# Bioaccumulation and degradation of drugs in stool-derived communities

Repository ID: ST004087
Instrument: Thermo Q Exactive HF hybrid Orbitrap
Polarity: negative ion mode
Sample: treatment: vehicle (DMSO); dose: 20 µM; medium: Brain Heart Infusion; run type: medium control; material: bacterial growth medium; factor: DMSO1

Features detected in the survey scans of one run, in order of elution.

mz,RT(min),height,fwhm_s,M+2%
278.124,2.82,2.7e5,5,-
190.280,2.82,2.6e5,3,-
191.763,2.82,2.6e5,4,-
419.131,2.82,2.6e5,2,-
365.120,2.82,2.5e5,2,-
405.071,2.82,2.5e5,2,-
446.168,2.82,2.3e5,2,-
387.236,2.82,2.3e5,3,-
237.061,2.82,1.4e5,5,-
239.077,2.83,1.6e6,2,-
280.104,2.83,1.5e6,3,-
174.088,2.83,1.0e6,2,-
602.196,2.83,5.2e5,2,-
337.126,2.83,3.8e5,3,-
94.994,2.83,3.2e5,4,-
267.072,2.83,2.8e5,2,-
357.226,2.83,1.9e5,6,-
397.146,2.83,1.7e5,2,-
311.099,2.83,1.6e5,3,-
118.475,2.83,1.6e5,3,-
228.099,2.84,1.6e6,3,-
318.131,2.84,1.4e6,3,-
393.152,2.84,9.2e5,3,-
202.083,2.84,7.5e5,2,-
343.210,2.84,7.5e5,2,-
193.035,2.84,6.5e5,5,-
308.099,2.84,5.4e5,3,-
324.168,2.84,4.8e5,2,-
423.152,2.84,2.4e5,3,-
711.406,2.84,1.9e5,2,-
523.325,2.85,1.1e6,3,-
171.006,2.85,8.5e5,2,-
293.049,2.85,5.1e5,3,-
343.235,2.85,2.8e5,3,-
98.024,2.85,2.3e5,7,-
150.970,2.85,1.9e5,2,-
313.152,2.85,1.8e5,2,-
149.008,2.85,1.5e5,2,-
210.991,2.86,1.4e6,2,-
545.184,2.86,1.0e6,3,-
